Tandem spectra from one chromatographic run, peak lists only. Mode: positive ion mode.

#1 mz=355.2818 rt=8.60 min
strong: m/z 355.278
medium: m/z 189.159
weak: m/z 244.921; 118.870

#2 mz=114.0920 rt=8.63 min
strong: m/z 114.092
medium: m/z 114.132; 114.070

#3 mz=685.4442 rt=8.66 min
strong: m/z 685.436; 175.135; 117.091
medium: m/z 349.253; 233.179; 176.130; 115.078
weak: m/z 232.155; 157.118; 157.094

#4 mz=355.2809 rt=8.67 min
strong: m/z 353.289; 353.259; 350.151; 339.247; 338.247; 334.682; 285.307; 163.082
medium: m/z 200.203

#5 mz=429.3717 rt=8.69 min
strong: m/z 429.366
medium: m/z 427.376; 427.338; 411.372; 409.329; 151.077
weak: m/z 255.200; 235.238; 217.140; 195.140

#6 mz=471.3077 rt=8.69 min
strong: m/z 471.311
weak: m/z 469.408; 469.362; 453.433; 453.348; 285.240; 261.106; 233.040; 232.093; 95.079

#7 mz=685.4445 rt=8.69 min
strong: m/z 291.207; 251.138; 233.166; 175.132; 117.091; 115.073
medium: m/z 371.290; 349.268; 234.180; 99.075

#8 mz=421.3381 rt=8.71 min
strong: m/z 221.146; 218.125; 217.155; 198.999; 191.184; 191.137; 180.992; 161.080; 142.023; 122.024

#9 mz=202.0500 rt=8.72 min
strong: m/z 202.050
weak: m/z 185.119

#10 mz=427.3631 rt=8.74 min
strong: m/z 425.488; 411.362; 409.351; 352.321; 191.177; 191.108; 185.113; 177.090; 111.054; 109.084

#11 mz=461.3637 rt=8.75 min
strong: m/z 461.362; 420.350; 419.359; 153.057
medium: m/z 441.363; 421.335; 420.061; 209.118; 179.079; 154.063

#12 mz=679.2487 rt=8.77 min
strong: m/z 663.447; 366.136; 365.139; 337.107
medium: m/z 676.559; 664.452; 607.359; 551.341; 551.303; 338.091

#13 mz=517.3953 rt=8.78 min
strong: m/z 517.391; 233.116
medium: m/z 515.308; 300.063; 251.080; 234.088; 233.085; 203.140; 151.135; 93.072

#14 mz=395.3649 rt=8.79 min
strong: m/z 395.362; 393.339; 337.092; 225.157
medium: m/z 389.046; 323.274; 239.167; 221.213; 185.140; 139.115

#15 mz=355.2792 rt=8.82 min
strong: m/z 355.276
medium: m/z 353.309; 244.099; 122.110; 95.091
weak: m/z 353.359; 351.367; 285.001

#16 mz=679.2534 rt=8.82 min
strong: m/z 365.132
medium: m/z 366.138; 338.112; 337.107
weak: m/z 664.453; 663.440; 663.405; 551.318; 495.240; 357.205

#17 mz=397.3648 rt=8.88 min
strong: m/z 309.316
medium: m/z 395.366; 337.096; 311.319; 310.316; 291.298; 179.180; 133.109
weak: m/z 169.145; 95.082

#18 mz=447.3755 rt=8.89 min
strong: m/z 447.380; 445.360; 445.307; 445.232
medium: m/z 445.154; 401.386; 393.355; 179.068; 123.118; 109.091

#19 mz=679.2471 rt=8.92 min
strong: m/z 365.133; 337.105
medium: m/z 366.143; 366.105; 365.079; 338.112
weak: m/z 677.510; 495.262; 337.041; 217.167

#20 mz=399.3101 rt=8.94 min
strong: m/z 399.304; 309.322
medium: m/z 397.268; 380.325; 309.301; 292.315; 189.170; 162.092; 98.107
weak: m/z 397.370

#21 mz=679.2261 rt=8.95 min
strong: m/z 366.138; 365.133; 337.108
weak: m/z 677.590; 677.501; 663.420; 383.139; 381.326; 338.104; 111.081

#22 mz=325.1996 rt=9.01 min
strong: m/z 325.198
weak: m/z 323.341; 323.289; 323.170; 309.194; 282.039; 269.049; 237.998; 213.063; 151.074

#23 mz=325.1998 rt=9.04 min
strong: m/z 323.164; 307.182; 269.095; 227.179; 212.083; 197.123; 191.130; 133.059; 121.101; 95.089

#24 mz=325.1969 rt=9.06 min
strong: m/z 325.200
medium: m/z 183.171
weak: m/z 323.230; 323.115; 307.200; 209.143; 207.123; 181.168; 179.148; 136.985

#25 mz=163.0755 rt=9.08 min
strong: m/z 163.079
medium: m/z 105.031

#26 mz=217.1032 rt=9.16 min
strong: m/z 217.104
medium: m/z 217.061; 216.108

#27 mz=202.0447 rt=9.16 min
strong: m/z 202.048
medium: m/z 183.140; 156.136; 132.078; 110.060
weak: m/z 157.093

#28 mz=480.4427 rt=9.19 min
strong: m/z 226.213; 198.186
medium: m/z 480.437; 254.241; 244.224; 244.150; 244.121; 227.233; 216.197
weak: m/z 226.150

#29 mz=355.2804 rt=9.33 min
strong: m/z 355.277
medium: m/z 108.036
weak: m/z 353.280; 353.083; 293.188; 138.166

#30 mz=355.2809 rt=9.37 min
strong: m/z 353.330; 353.252; 264.926; 227.117; 167.137

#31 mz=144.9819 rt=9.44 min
strong: m/z 144.981; 121.967
medium: m/z 131.961

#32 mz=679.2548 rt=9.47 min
strong: m/z 365.135; 337.106
medium: m/z 366.132; 338.106
weak: m/z 676.619; 676.522; 368.150; 365.056; 337.059; 283.257

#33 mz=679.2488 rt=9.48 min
strong: m/z 366.137; 365.132; 337.104
medium: m/z 365.058; 283.257
weak: m/z 677.542; 676.602; 676.559; 338.106; 281.245

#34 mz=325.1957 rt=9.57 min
strong: m/z 323.179; 273.128; 220.874; 155.003
medium: m/z 261.904

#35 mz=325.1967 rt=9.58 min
strong: m/z 325.197
medium: m/z 195.177; 92.053
weak: m/z 305.244; 302.917; 279.885; 259.841; 247.232; 155.104; 110.071

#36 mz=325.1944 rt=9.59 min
strong: m/z 325.196
medium: m/z 323.276; 323.173; 289.216; 279.884; 256.264; 170.152
weak: m/z 282.287; 227.171; 109.069

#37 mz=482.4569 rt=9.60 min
strong: m/z 244.223; 226.214
weak: m/z 291.272; 257.248; 254.243; 254.216; 244.143; 227.228; 226.157; 158.130

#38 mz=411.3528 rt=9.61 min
strong: m/z 411.357
medium: m/z 253.181
weak: m/z 409.336; 275.265; 272.208; 225.245; 175.116; 135.123; 111.113; 93.067

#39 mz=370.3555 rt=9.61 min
strong: m/z 370.357; 368.415; 259.224; 233.208; 219.211; 187.156; 175.126; 161.124; 109.089; 97.102

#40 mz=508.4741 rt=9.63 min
strong: m/z 244.222; 226.215
medium: m/z 245.232; 227.218
weak: m/z 272.249; 254.242; 228.179; 227.190; 226.261; 113.131

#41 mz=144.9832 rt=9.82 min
strong: m/z 131.949; 122.953; 121.963; 121.926
medium: m/z 131.969; 123.970

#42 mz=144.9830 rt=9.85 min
strong: m/z 144.980; 121.964
medium: m/z 122.970
weak: m/z 131.960; 121.995

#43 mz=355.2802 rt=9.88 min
strong: m/z 355.279
weak: m/z 353.247; 353.084; 297.162; 281.114; 261.985; 221.118

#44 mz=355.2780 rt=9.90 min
strong: m/z 353.254; 353.226; 353.168; 241.057; 240.195; 166.971

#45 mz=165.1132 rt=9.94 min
strong: m/z 165.111
medium: m/z 155.971; 148.090; 124.115; 119.972; 116.930; 114.083; 110.081; 107.060

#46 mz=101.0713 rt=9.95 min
strong: m/z 101.070
medium: m/z 85.931

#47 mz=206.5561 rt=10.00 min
strong: m/z 105.033
medium: m/z 200.988; 194.974; 185.047; 162.005; 143.996; 105.010
weak: m/z 173.989; 159.966; 125.987

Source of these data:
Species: Homo sapiens
Instrument: maXis
Clinical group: deceased
Treatment: decomposition of donor body outdoors
Material: skin swab
Method: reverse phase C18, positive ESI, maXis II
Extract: 80% methanol
Title: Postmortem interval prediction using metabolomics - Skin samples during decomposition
